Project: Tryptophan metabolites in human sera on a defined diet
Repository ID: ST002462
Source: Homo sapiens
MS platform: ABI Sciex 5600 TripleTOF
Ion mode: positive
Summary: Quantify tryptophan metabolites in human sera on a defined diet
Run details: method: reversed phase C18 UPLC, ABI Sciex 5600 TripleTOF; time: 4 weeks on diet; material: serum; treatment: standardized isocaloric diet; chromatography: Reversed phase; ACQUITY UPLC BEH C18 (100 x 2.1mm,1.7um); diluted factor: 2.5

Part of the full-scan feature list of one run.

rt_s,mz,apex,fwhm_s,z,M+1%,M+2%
715,343.250,1.0e3,21,-,-,-
715,342.149,7.7e2,14,-,-,-
715,387.307,4.8e2,9,-,-,-
715,435.368,3.9e2,16,-,-,-
715,333.203,3.4e2,28,-,-,-
715,139.124,2.6e2,46,-,-,-
715,477.339,2.5e2,16,-,-,-
715,339.304,1.8e2,32,-,-,-
715,466.348,1.5e2,14,-,-,-
715,341.233,1.2e2,18,-,-,-
718,242.236,9.4e2,9,-,-,-
718,186.077,7.7e2,28,-,-,-
718,328.284,4.9e2,14,-,-,-
718,126.973,4.8e2,11,-,-,-
718,98.969,4.4e2,18,-,-,-
718,423.367,3.9e2,23,-,-,-
718,136.125,3.8e2,14,-,-,-
718,295.220,3.2e2,14,-,-,-
718,205.107,3.1e2,83,-,-,-
718,193.142,2.7e2,28,-,-,-
718,97.962,2.7e2,37,-,-,-
718,181.140,1.8e2,25,-,-,-
718,113.973,1.6e2,32,-,-,-
718,90.514,1.5e2,32,-,-,-
718,129.064,1.5e2,18,-,-,-
718,179.160,1.4e2,30,-,-,-
718,81.076,9.7e1,23,-,-,-
720,277.172,1.0e3,18,-,-,-
720,240.221,6.5e2,9,-,-,-
720,317.185,4.9e2,7,-,-,-
720,341.131,4.8e2,14,-,-,-
720,397.350,1.6e2,9,-,-,-
720,293.243,1.4e2,18,-,-,-
722,278.278,5.1e2,9,-,-,-
722,450.323,4.2e2,9,-,-,-
722,308.255,3.3e2,30,-,-,-
722,321.162,3.1e2,18,-,-,-
722,499.391,2.4e2,9,-,-,-
722,215.148,2.1e2,80,-,-,-
722,210.133,1.9e2,23,-,-,-
722,237.193,1.6e2,25,-,-,-
722,234.117,1.4e2,14,-,-,-
722,183.119,1.3e2,14,-,-,-
725,227.188,8.7e2,18,-,-,-
725,297.199,8.2e2,18,-,-,-
725,337.236,4.9e2,18,-,-,-
725,341.279,2.5e2,7,-,-,-
725,195.121,1.7e2,51,-,-,-
725,381.267,1.6e2,18,-,-,-
725,183.156,1.3e2,23,-,-,-
727,121.112,6.6e2,14,-,-,-
727,325.197,6.5e2,14,-,-,-
727,315.170,6.3e2,11,-,-,-
727,313.178,4.2e2,7,-,-,-
727,239.114,3.6e2,21,-,-,-
727,167.122,3.6e2,23,-,-,-
727,220.134,2.7e2,62,-,-,-
727,263.191,2.4e2,16,-,-,-
727,93.077,2.3e2,18,-,-,-
727,221.140,1.6e2,21,-,-,-
727,307.185,1.6e2,18,-,-,-
727,161.148,1.4e2,18,-,-,-
727,188.074,1.3e2,28,-,-,-
729,276.223,9.1e2,18,-,-,-
729,481.297,8.5e2,18,-,-,-
729,221.176,5.2e2,21,-,-,-
729,279.189,4.5e2,28,-,-,-
729,332.256,4.4e2,48,-,-,-
729,55.011,2.9e2,30,-,-,-
729,173.095,2.6e2,64,-,-,-
729,128.964,1.4e2,14,-,-,-
734,359.281,7.9e2,14,1,26,-
734,281.203,6.9e2,16,-,-,-
734,283.220,6.3e2,16,-,-,-
734,357.342,4.6e2,23,-,-,-
734,305.193,2.7e2,34,-,-,-
734,249.173,2.2e2,37,-,-,-
734,395.250,1.5e2,18,-,-,-
734,209.174,1.5e2,46,-,-,-
734,151.126,9.1e1,14,-,-,-
734,129.080,6.8e1,21,-,-,-
736,149.109,3.5e2,28,-,-,-
738,403.312,1.0e3,14,-,-,-
738,418.301,7.7e2,14,-,-,-
738,487.347,3.1e2,23,-,-,-
738,401.321,2.5e2,18,-,-,-
738,252.223,2.0e2,16,-,-,-
738,327.254,1.9e2,18,-,-,-
741,357.268,1.0e3,14,-,-,-
741,447.342,7.1e2,18,1,44,-
741,427.278,2.6e2,14,-,-,-
743,370.337,9.9e2,7,-,-,-
743,415.368,9.6e2,7,-,-,-
743,437.265,5.5e2,21,-,-,-
743,256.244,4.1e2,18,-,-,-
743,365.235,2.4e2,46,-,-,-
743,442.388,1.8e2,14,-,-,-
743,276.262,9.4e1,9,-,-,-
745,235.194,4.8e2,21,-,-,-
745,313.234,4.4e2,7,-,-,-
